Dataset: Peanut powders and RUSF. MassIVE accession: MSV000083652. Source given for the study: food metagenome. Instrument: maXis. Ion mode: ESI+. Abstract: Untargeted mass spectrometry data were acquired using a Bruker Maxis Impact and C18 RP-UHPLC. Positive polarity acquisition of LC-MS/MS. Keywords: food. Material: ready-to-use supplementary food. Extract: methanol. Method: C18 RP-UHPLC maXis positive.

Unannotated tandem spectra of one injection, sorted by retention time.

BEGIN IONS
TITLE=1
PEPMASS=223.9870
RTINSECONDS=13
221.0463 125
203.0374 185
185.0271 438
174.0323 137
173.0272 328
167.0170 299
161.0276 222
157.0338 140
156.0196 260
155.0168 999
145.0293 151
144.0186 178
143.0167 895
139.0219 174
137.0091 120
129.0237 88
127.0244 149
125.0067 159
124.0014 87
123.0005 180
119.0183 130
113.0055 346
111.0033 100
101.0076 268
97.0269 298
85.0281 105
84.9960 87
82.9941 100
END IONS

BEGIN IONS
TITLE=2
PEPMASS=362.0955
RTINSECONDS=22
347.0948 45
321.0459 51
291.0360 29
279.0388 72
272.0635 31
263.0570 38
262.0303 53
261.0259 165
231.0146 30
219.0161 37
204.0520 32
203.0506 999
201.0056 99
200.0437 52
191.0365 277
185.0403 240
182.9981 37
182.0321 127
170.9955 66
163.0595 37
161.0268 37
158.9946 119
152.0203 51
146.0210 52
145.0471 94
127.0367 156
97.0266 39
85.0268 90
END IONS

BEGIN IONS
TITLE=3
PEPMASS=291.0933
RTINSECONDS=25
291.0919 999
248.1091 65
247.1046 290
202.0981 51
201.1005 275
184.0761 123
165.0568 66
163.0818 50
158.9921 52
148.0441 57
147.0420 80
146.0787 116
129.0651 53
127.0388 124
119.0478 46
111.0431 52
109.0266 130
98.0588 72
END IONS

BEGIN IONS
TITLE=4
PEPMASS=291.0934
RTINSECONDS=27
291.0925 999
248.1080 30
247.1051 143
201.1004 171
184.0710 79
181.1425 37
142.9990 31
132.0649 70
127.0378 43
123.0404 54
122.0940 34
119.0449 61
111.0431 95
END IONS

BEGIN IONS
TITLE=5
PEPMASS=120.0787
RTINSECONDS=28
120.0772 62
118.0633 43
105.0424 123
104.0541 196
103.0523 999
102.0444 90
91.0518 360
80.0481 60
78.0402 49
77.0372 445
END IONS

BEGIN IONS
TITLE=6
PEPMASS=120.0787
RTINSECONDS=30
120.0789 107
118.0624 147
117.0542 33
105.0428 164
104.0567 135
103.0527 999
102.0448 36
95.0480 66
93.0672 44
92.0549 35
91.0524 431
78.0415 46
77.0368 410
END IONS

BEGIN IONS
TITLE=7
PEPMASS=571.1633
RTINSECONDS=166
571.1620 999
509.1628 210
461.1320 52
427.1212 51
147.0397 74
END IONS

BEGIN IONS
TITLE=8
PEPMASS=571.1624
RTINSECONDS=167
571.1634 999
511.1621 37
510.1648 50
509.1708 116
461.1411 72
439.1195 55
427.1183 64
329.0809 42
147.0434 156
END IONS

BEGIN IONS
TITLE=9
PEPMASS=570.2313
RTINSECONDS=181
570.2319 189
555.2479 302
522.2455 345
521.7445 373
521.2415 904
512.7393 108
512.2401 264
455.7244 221
446.7145 177
432.7193 150
417.2032 105
403.6994 122
403.2010 152
389.7056 169
389.2023 350
374.1512 135
332.6584 142
270.1063 262
237.0902 273
201.1226 137
150.0572 424
141.0654 164
136.0770 129
113.0687 205
110.0698 999
104.0500 115
102.0548 108
86.0937 105
END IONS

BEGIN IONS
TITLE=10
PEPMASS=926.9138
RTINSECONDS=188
923.0071 59
906.4796 87
905.4919 222
869.4686 55
788.4090 97
770.3979 79
763.6692 57
705.3757 55
681.3600 52
428.2435 53
329.1877 103
293.1050 130
292.0999 326
275.0930 161
274.0890 999
256.0809 111
215.0526 184
208.0536 60
204.0843 144
201.1216 55
197.0424 115
186.0753 68
167.0315 230
166.0453 53
126.0542 98
101.0694 56
END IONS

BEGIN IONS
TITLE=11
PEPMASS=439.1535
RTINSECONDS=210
439.1542 999
437.2331 542
215.0561 40
196.9032 44
151.0379 98
147.0417 74
121.0693 49
END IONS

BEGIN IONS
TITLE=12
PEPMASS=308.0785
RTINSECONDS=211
237.0403 75
231.0154 63
220.0648 101
219.0129 138
213.0408 109
211.0586 99
201.0024 410
182.9924 215
181.0146 78
179.0432 128
177.0058 86
170.0369 245
158.9926 237
153.0187 116
142.9967 82
140.9828 152
139.0041 67
130.0624 70
127.0361 111
124.9876 99
122.0640 76
121.0619 999
103.0528 101
103.0372 134
99.0403 103
98.9733 201
93.0669 116
85.0271 92
END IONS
